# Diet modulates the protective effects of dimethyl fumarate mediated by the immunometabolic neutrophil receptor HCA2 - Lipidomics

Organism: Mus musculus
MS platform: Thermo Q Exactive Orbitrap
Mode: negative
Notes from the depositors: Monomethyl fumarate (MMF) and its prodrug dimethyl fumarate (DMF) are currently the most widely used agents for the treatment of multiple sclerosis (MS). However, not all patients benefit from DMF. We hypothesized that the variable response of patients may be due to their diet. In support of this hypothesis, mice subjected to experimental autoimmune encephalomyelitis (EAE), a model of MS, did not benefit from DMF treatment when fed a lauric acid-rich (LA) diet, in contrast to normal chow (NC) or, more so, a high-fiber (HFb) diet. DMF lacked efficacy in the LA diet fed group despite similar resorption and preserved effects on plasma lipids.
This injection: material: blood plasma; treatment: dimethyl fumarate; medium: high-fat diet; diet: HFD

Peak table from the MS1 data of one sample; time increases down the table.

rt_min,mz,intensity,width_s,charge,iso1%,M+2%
15.99,1365.613,4.2e4,16,1,73,-
15.99,2326.211,4.1e4,14,-,-,-
15.99,1584.511,3.8e4,19,-,-,-
15.99,1675.545,3.6e4,28,-,-,-
15.99,1651.498,3.4e4,23,-,-,-
16.03,1253.602,6.5e5,18,1,62,26
16.03,927.681,3.0e5,15,1,43,14
16.03,835.650,2.7e5,24,1,50,39
16.03,1646.354,2.6e5,10,1,96,49
16.03,903.637,2.5e5,15,1,47,36
16.03,652.590,2.5e5,12,1,39,-
16.03,1782.327,2.3e5,12,1,102,51
16.03,1063.655,2.1e5,16,1,66,16
16.03,1714.341,2.0e5,12,1,138,74
16.03,995.667,1.9e5,18,1,52,-
16.03,1850.312,1.9e5,12,1,116,71
16.03,1525.553,1.9e5,18,1,61,28
16.03,1918.299,1.8e5,12,1,102,77
16.03,991.609,1.8e5,10,1,63,-
16.03,830.675,1.7e5,9,-,-,-
16.03,862.668,1.7e5,16,1,53,-
16.03,868.689,1.6e5,9,1,43,-
16.03,606.584,1.6e5,12,1,42,-
16.03,1127.585,1.6e5,12,1,43,-
16.03,1059.596,1.5e5,10,1,58,-
16.03,1986.285,1.4e5,12,1,108,83
16.03,998.643,1.4e5,16,1,49,-
16.03,1221.822,1.4e5,12,1,64,-
16.03,2054.273,1.3e5,12,1,109,68
16.03,1195.568,1.3e5,10,1,57,-
16.03,794.608,1.2e5,12,1,45,-
16.03,889.706,1.1e5,15,-,-,-
16.03,2122.263,1.1e5,12,1,103,62
16.03,930.655,1.1e5,16,-,-,-
16.03,920.677,1.0e5,24,-,-,-
16.03,1539.568,1.0e5,18,1,73,-
16.03,1263.557,1.0e5,13,-,-,-
16.03,1331.544,8.4e4,13,1,63,-
16.03,1005.624,8.3e4,9,-,-,-
16.03,1229.639,6.5e4,16,1,62,-
16.03,957.690,6.2e4,16,-,-,-
16.03,1025.678,6.2e4,15,1,89,-
16.03,1161.653,6.1e4,18,1,85,-
16.03,1474.552,6.1e4,24,1,72,-
16.03,1111.607,6.1e4,15,1,50,-
16.03,1043.624,5.8e4,16,-,-,-
16.03,2000.297,5.4e4,12,-,-,-
16.03,822.686,5.4e4,9,-,-,-
16.03,1399.534,5.3e4,16,1,84,-
16.03,1149.567,5.2e4,23,1,47,-
16.03,776.561,5.2e4,10,-,-,-
16.03,975.637,5.1e4,15,-,-,-
16.03,642.562,5.0e4,12,-,-,-
16.03,786.600,5.0e4,15,-,-,-
16.03,2114.233,4.6e4,9,-,-,-
16.03,853.643,4.4e4,16,-,-,-
16.03,1065.616,4.4e4,19,-,-,-
16.03,840.614,4.2e4,10,-,-,-
16.03,997.627,4.0e4,16,-,-,-
16.03,378.154,3.9e4,80,-,-,-
16.03,2136.273,3.9e4,10,1,94,-
16.03,1383.555,3.7e4,18,-,-,-
16.03,408.907,3.5e4,10,-,-,-
16.03,2139.254,3.4e4,9,-,-,-
16.07,1321.589,5.1e5,18,1,58,26
16.07,971.624,2.0e5,16,1,62,49
16.07,1199.631,1.9e5,19,1,62,-
16.07,1131.643,1.9e5,18,1,61,18
16.07,1107.599,1.8e5,16,1,63,53
16.07,866.630,1.7e5,11,1,44,-
16.07,896.677,1.7e5,23,1,50,-
16.07,1066.627,1.3e5,16,1,62,-
16.07,1202.603,1.1e5,16,1,68,-
16.07,1379.548,1.0e5,18,1,66,52
16.07,728.561,8.7e4,9,-,-,-
16.07,1179.598,6.9e4,13,1,59,-
16.07,2190.246,6.8e4,13,1,143,109
16.07,1607.555,6.8e4,19,-,-,-
16.07,1297.627,5.2e4,14,-,-,-
16.07,2258.232,5.2e4,15,1,122,-
16.07,1247.582,5.0e4,18,1,60,-
16.07,845.787,4.9e4,10,-,-,-
16.07,796.625,4.5e4,9,-,-,-
16.07,1393.564,4.4e4,22,-,-,-
16.07,1467.519,4.4e4,14,-,-,-
16.07,686.425,4.4e4,19,-,-,-
16.07,2071.263,4.0e4,12,-,-,-
16.07,1315.568,3.9e4,16,-,-,-
16.10,1389.577,3.8e5,18,-,-,-
16.10,1039.612,2.0e5,16,1,54,48
16.10,1175.586,1.7e5,18,1,58,-
16.10,830.601,1.7e5,22,-,-,-
16.10,1335.606,1.5e5,19,1,63,26
16.10,1311.559,1.1e5,19,1,61,-
16.10,1447.534,8.5e4,19,1,61,50
16.10,1515.522,6.6e4,18,1,79,72
16.10,694.636,6.3e4,18,-,-,-
16.10,948.705,5.7e4,19,-,-,-
16.10,936.674,5.6e4,12,1,57,-
16.10,1583.506,4.2e4,19,-,-,-
16.10,1461.554,4.0e4,19,-,-,-
16.10,1597.521,3.8e4,18,-,-,-
16.10,898.587,3.7e4,24,-,-,-
16.10,1396.544,3.6e4,12,-,-,-
16.12,1457.565,2.6e5,19,1,64,-
16.12,1403.593,1.4e5,19,1,59,-
16.12,1593.540,1.3e5,18,1,63,33
16.12,1471.583,1.1e5,19,1,70,-
16.12,1270.589,9.6e4,19,1,67,-
16.12,1406.564,8.1e4,18,-,-,-
16.12,1661.530,7.5e4,22,-,-,-
16.12,921.681,7.0e4,21,-,-,-
16.12,541.464,6.2e4,22,-,-,-
16.12,1093.665,5.8e4,16,-,-,-
16.12,931.660,5.3e4,18,-,-,-
16.12,1433.600,4.1e4,18,-,-,-
16.14,875.688,8.5e4,5,1,51,-
16.14,1608.561,5.8e4,18,-,-,-
16.14,1180.798,4.2e4,9,-,-,-
16.14,858.640,3.6e4,7,-,-,-
16.17,668.622,7.7e4,14,1,46,-
16.17,714.626,4.1e4,9,-,-,-
16.19,1148.565,5.8e4,11,-,-,-
16.22,876.614,2.4e5,11,1,60,-
16.22,944.602,1.3e5,11,1,67,19
16.22,1012.590,1.1e5,11,1,70,-
16.22,1080.575,7.8e4,11,1,74,-
16.22,676.399,4.3e4,44,-,-,-
16.25,832.648,6.0e5,10,1,50,57
16.25,859.663,5.5e5,10,1,50,18
16.25,832.624,2.5e5,13,1,59,-
16.25,978.652,2.0e5,10,1,57,21
16.25,886.703,1.9e5,11,1,66,22
16.25,856.693,1.1e5,10,-,-,-
16.25,1046.640,7.6e4,8,1,49,-
16.25,1090.854,7.0e4,10,1,83,-
16.25,770.610,6.7e4,11,1,37,-
16.25,730.579,5.7e4,13,-,-,-
16.25,1216.553,5.1e4,10,1,63,-
16.25,960.569,5.0e4,12,-,-,-
16.25,1036.588,4.7e4,13,1,72,-
16.25,1114.629,4.6e4,8,-,-,-
16.25,924.616,3.8e4,8,-,-,-
16.27,874.703,6.7e5,10,1,56,16
16.27,828.698,4.3e5,10,1,56,15
16.27,678.608,1.8e5,10,1,45,16
16.27,942.691,1.6e5,10,1,52,-
16.27,900.612,1.1e5,13,1,55,-
16.27,632.601,1.1e5,10,1,46,22
16.27,891.694,7.8e4,10,-,-,-
16.27,695.598,7.5e4,10,1,47,-
16.27,968.600,7.3e4,11,1,57,-
16.27,668.579,6.4e4,10,-,-,-
16.27,1104.575,4.4e4,12,1,55,-
16.27,1010.679,4.0e4,9,-,-,-
16.27,778.581,3.6e4,15,-,-,-
16.30,756.595,2.3e5,12,1,46,-
16.30,693.550,1.2e5,9,1,50,-
16.30,864.676,1.1e5,10,1,61,41
16.30,924.676,6.9e4,13,-,-,-
16.30,824.582,6.1e4,12,1,46,-
16.30,996.825,4.5e4,31,1,46,-
16.33,894.664,1.0e5,18,1,57,-
16.33,578.871,8.1e4,40,-,-,-
16.33,646.859,7.4e4,37,-,-,-
16.33,537.903,4.8e4,33,-,-,-
16.33,673.878,4.0e4,31,-,-,-
16.36,1510.942,5.8e4,14,1,79,49
16.39,922.696,2.7e5,20,1,60,-
16.39,990.683,5.9e4,17,1,65,-
16.41,784.627,1.1e5,15,1,31,-
16.41,820.649,9.6e4,21,1,49,15
16.44,510.883,6.1e4,68,-,-,-
16.44,605.891,5.6e4,33,-,-,-
16.44,632.927,3.7e4,32,-,-,-
16.44,630.888,3.6e4,33,-,-,-
16.44,1058.671,3.5e4,17,1,57,-
16.47,806.611,5.9e5,12,1,54,-
16.47,874.599,1.4e5,10,1,55,-
16.47,1018.746,1.2e5,11,1,61,48
16.47,942.587,8.2e4,10,1,63,-
16.47,1010.576,6.5e4,10,1,53,-
16.47,728.645,5.2e4,11,1,54,-
16.47,1078.562,4.7e4,10,1,72,-
16.47,1086.733,4.7e4,11,1,75,-
16.47,942.854,3.9e4,33,-,-,-
16.47,683.643,3.4e4,12,-,-,-
16.50,732.595,1.5e5,12,1,46,-
16.50,902.630,8.8e4,13,1,61,-
16.50,972.740,6.0e4,11,1,55,-
16.50,874.868,5.6e4,32,-,-,-
16.50,970.617,5.4e4,13,-,-,-
16.50,924.705,4.0e4,16,-,-,-
16.50,800.583,3.9e4,11,-,-,-
16.50,680.860,3.4e4,28,-,-,-
16.52,834.642,3.7e5,13,1,54,19
16.52,736.649,2.2e5,13,1,45,14
16.52,706.638,1.2e5,9,1,50,-
16.52,1163.754,7.1e4,17,1,79,37
16.52,598.855,5.3e4,81,-,-,-
16.52,666.843,4.9e4,81,-,-,-
16.52,1331.220,4.4e4,7,-,-,-
16.52,769.649,4.2e4,9,-,-,-
16.52,1055.737,4.0e4,11,-,-,-
16.52,1038.604,3.9e4,11,-,-,-
16.52,564.939,3.8e4,32,-,-,-
16.52,918.810,3.5e4,28,-,-,-
16.56,885.710,2.5e5,13,1,56,16
16.56,826.598,2.3e5,12,1,49,-
16.56,808.522,1.8e5,11,1,46,99
16.56,791.540,1.6e5,11,1,53,-
16.56,774.529,1.3e5,11,1,53,-
16.56,940.800,1.1e5,11,1,63,21
16.56,894.586,1.1e5,9,1,62,-
16.56,738.891,9.6e4,35,-,-,-
16.56,781.511,9.6e4,9,-,-,-
16.56,774.561,9.4e4,11,1,45,65
16.56,962.574,8.9e4,9,1,59,-
16.56,860.852,8.7e4,28,-,-,-
16.56,953.697,6.6e4,15,1,46,-
16.56,1098.549,6.1e4,9,-,-,-
16.56,728.540,5.9e4,9,-,-,-
16.56,928.839,5.9e4,29,-,-,-
16.56,1340.246,4.6e4,7,1,78,-
16.56,1166.535,4.3e4,9,-,-,-
16.59,826.680,3.7e5,12,1,54,15
16.59,872.685,3.4e5,13,1,52,16
16.59,656.888,2.4e5,39,1,14,-
16.59,724.876,2.0e5,37,1,14,-
16.59,847.696,2.0e5,13,1,57,-
16.59,792.864,1.4e5,34,1,21,-
16.59,940.673,1.1e5,9,-,-,-
16.59,452.924,1.1e5,70,-,-,-
16.59,806.879,7.7e4,54,-,-,-
16.59,900.670,7.1e4,13,1,57,-
16.59,1030.562,6.7e4,9,1,67,-
16.59,466.939,4.6e4,86,-,-,-
16.59,1234.524,4.2e4,9,1,63,-
16.59,565.127,3.9e4,68,-,-,-
16.62,588.900,3.6e5,37,1,14,-
16.62,520.912,3.0e5,42,1,11,-
16.62,729.547,1.0e5,13,-,-,-
16.62,726.564,9.7e4,8,-,-,-
16.62,889.674,8.2e4,30,-,-,-
16.62,714.846,7.4e4,33,-,-,-
16.62,782.835,5.5e4,28,-,-,-
16.62,1032.653,5.5e4,10,-,-,-
16.62,384.936,4.9e4,81,-,-,-
16.62,698.876,3.7e4,31,-,-,-
16.65,964.664,7.4e4,10,-,-,-
16.69,896.678,4.6e5,18,1,65,-
16.69,1539.567,2.5e5,26,-,-,-
16.69,688.603,1.5e5,12,-,-,-
16.69,915.687,8.9e4,18,-,-,-
16.72,710.632,5.6e5,8,1,42,-
16.72,1403.590,4.9e5,22,1,83,26
16.72,1471.578,3.4e5,26,1,58,23
16.72,1213.646,3.2e5,19,1,69,-
16.72,1349.619,2.7e5,19,-,-,-
16.72,1080.641,2.6e5,16,1,62,-
16.72,1189.600,2.5e5,19,1,53,-
16.72,1281.632,2.4e5,20,1,78,32
16.72,1012.656,2.3e5,16,1,60,-
16.72,1257.588,2.2e5,19,1,55,48
16.72,876.611,2.0e5,10,1,48,-
16.72,782.607,1.8e5,12,1,51,-
16.72,1417.608,1.7e5,22,1,75,-
16.72,1485.595,1.7e5,22,1,57,-
16.72,1607.557,1.6e5,24,-,-,-
16.72,862.657,1.6e5,21,1,58,-
16.72,1284.602,1.4e5,22,1,71,-
16.72,680.620,1.4e5,10,-,-,-
16.72,1125.626,1.3e5,14,-,-,-
16.72,1107.680,1.3e5,15,1,55,-
16.72,2232.281,1.2e5,11,1,74,87
16.72,784.502,1.2e5,10,-,-,-
16.72,1352.592,1.1e5,22,1,70,-
16.72,2354.241,1.1e5,13,-,-,-
16.72,782.505,9.5e4,9,-,-,-
16.72,2072.275,9.3e4,14,1,151,-
16.72,914.685,8.9e4,18,-,-,-
16.72,1420.580,8.9e4,22,1,83,-
16.72,1032.738,8.4e4,11,-,-,-
16.72,1621.569,7.6e4,27,-,-,-
16.72,1963.322,7.6e4,14,1,117,-
16.72,1271.603,6.8e4,20,-,-,-
16.72,1488.566,6.7e4,22,-,-,-
16.72,1462.552,5.7e4,26,-,-,-
16.72,1397.569,5.7e4,17,-,-,-
16.72,956.658,4.5e4,22,-,-,-
16.77,849.664,6.6e5,22,1,47,38
16.77,2014.315,6.1e5,13,1,99,66
16.77,941.695,5.7e5,15,1,65,16
16.77,917.650,4.9e5,16,1,46,36
16.77,914.782,4.7e5,11,1,51,-
16.77,2082.301,4.6e5,14,1,118,65
16.77,1053.626,4.0e5,16,1,52,42
16.77,985.639,3.9e5,16,1,52,63
16.77,1009.682,3.8e5,16,1,58,21
16.77,1077.670,3.8e5,16,1,60,19
16.77,876.680,3.5e5,19,1,63,21
16.77,1145.658,3.5e5,16,1,63,24
16.77,2150.289,3.2e5,14,1,111,79
16.77,745.613,3.2e5,11,1,63,-
16.77,2694.018,2.9e5,11,1,98,55
16.77,903.720,2.7e5,13,1,61,-
16.77,1121.611,2.7e5,19,1,75,51
16.77,2829.990,2.6e5,11,-,-,-
16.77,944.669,2.4e5,16,1,55,-
16.77,1148.627,2.4e5,19,1,44,-
16.77,2218.277,2.1e5,14,1,118,77
16.77,293.176,2.1e5,19,-,-,-
16.77,1216.616,1.6e5,20,1,64,-
16.77,2286.263,1.6e5,14,1,74,70
16.77,765.522,1.5e5,13,-,-,-
16.77,1960.347,1.5e5,13,1,106,-
16.77,2760.997,1.4e5,9,1,163,-
16.77,1936.295,1.4e5,11,1,122,-
16.77,1868.312,1.4e5,11,1,61,-
16.77,2028.329,1.3e5,14,1,96,-
16.77,1892.360,1.3e5,12,1,98,-
16.77,971.706,1.3e5,13,-,-,-
16.77,2004.290,1.3e5,13,1,84,72
16.77,1107.869,1.1e5,17,-,-,-
16.77,1039.692,1.1e5,14,1,70,-
16.77,959.615,1.1e5,17,-,-,-
16.77,2096.309,1.1e5,13,1,136,101
16.77,2099.291,9.8e4,14,1,106,-
16.77,1193.611,9.6e4,17,1,90,-
16.77,1243.652,9.5e4,14,-,-,-
16.77,2164.299,9.5e4,17,1,157,101
16.77,1394.563,9.5e4,22,1,63,-
16.77,1311.641,9.1e4,16,1,83,-
16.77,1939.299,8.8e4,11,1,79,-
16.77,1800.326,8.6e4,11,1,156,-
16.77,1010.828,7.8e4,16,-,-,-
16.77,2140.263,6.9e4,17,1,135,101
16.77,724.646,6.9e4,15,-,-,-
16.77,948.708,5.1e4,30,-,-,-
16.77,1431.624,4.7e4,17,-,-,-
16.82,1005.622,6.1e5,13,1,50,19
16.82,1141.598,3.1e5,15,1,58,28
16.82,1073.608,2.8e5,14,1,74,29
16.82,708.651,2.0e5,13,-,-,-
16.82,1019.638,2.0e5,14,-,-,-
16.82,1027.605,1.9e5,14,1,68,-
16.82,1209.583,1.9e5,19,1,49,33
16.82,1345.557,1.6e5,13,1,58,-
16.82,1095.590,1.4e5,13,-,-,-
16.82,1277.570,1.3e5,17,1,74,-
16.82,800.616,1.3e5,14,1,38,-
16.82,859.581,1.3e5,13,-,-,-
16.82,1175.668,1.2e5,15,1,51,-
16.82,686.426,1.2e5,26,-,-,-
16.82,1163.575,1.2e5,14,-,-,-
16.82,1057.635,1.0e5,16,1,69,-
16.82,867.659,9.5e4,20,-,-,-
16.82,754.657,8.9e4,13,-,-,-
16.82,2209.251,8.5e4,17,-,-,-
16.82,2032.298,8.4e4,11,-,-,-
16.82,1359.571,8.1e4,14,-,-,-
16.82,1413.548,7.9e4,20,-,-,-
16.82,1733.344,7.8e4,11,-,-,-
16.82,658.394,7.7e4,26,-,-,-
16.82,1329.583,7.5e4,17,-,-,-
16.82,2093.262,7.4e4,11,-,-,-
16.82,1291.583,7.1e4,13,-,-,-
16.82,2161.247,6.9e4,13,-,-,-
16.82,1004.620,6.2e4,18,-,-,-
16.82,1072.607,6.0e4,15,-,-,-
16.87,682.637,3.0e5,12,1,48,-
16.87,1325.574,1.6e5,22,1,55,50
16.87,1189.766,1.5e5,18,1,68,33
16.87,888.671,1.4e5,32,-,-,-
16.87,1350.622,1.4e5,19,1,38,-
16.87,778.578,1.1e5,9,-,-,-
16.87,1461.549,8.3e4,26,-,-,-
16.90,1540.568,1.4e5,26,1,47,-
16.90,771.640,1.4e5,10,1,40,-
16.90,728.642,1.1e5,12,-,-,-
16.90,1553.582,1.1e5,26,1,70,-
16.90,1608.559,1.1e5,26,-,-,-
16.90,1393.563,1.0e5,24,-,-,-
16.90,1008.740,1.0e5,22,1,57,-
16.90,1463.553,6.0e4,30,-,-,-
16.90,1530.541,4.1e4,14,1,104,-
16.92,900.716,5.7e5,9,1,56,-
16.92,992.665,5.4e5,11,1,58,18
16.92,1104.867,3.1e5,8,-,-,-
16.92,870.704,2.8e5,9,1,53,-
16.92,1671.382,1.9e5,8,1,112,61
16.92,1739.368,1.7e5,8,1,96,-
16.92,1060.651,1.7e5,11,1,75,-
16.92,1807.356,1.5e5,8,1,110,-
16.92,1943.327,1.3e5,10,1,94,-
16.92,1875.342,1.3e5,8,1,132,-
16.92,1675.542,1.1e5,24,-,-,-
16.92,978.596,1.1e5,7,1,57,-
16.92,910.610,1.1e5,9,-,-,-
16.92,2011.309,1.0e5,10,-,-,-
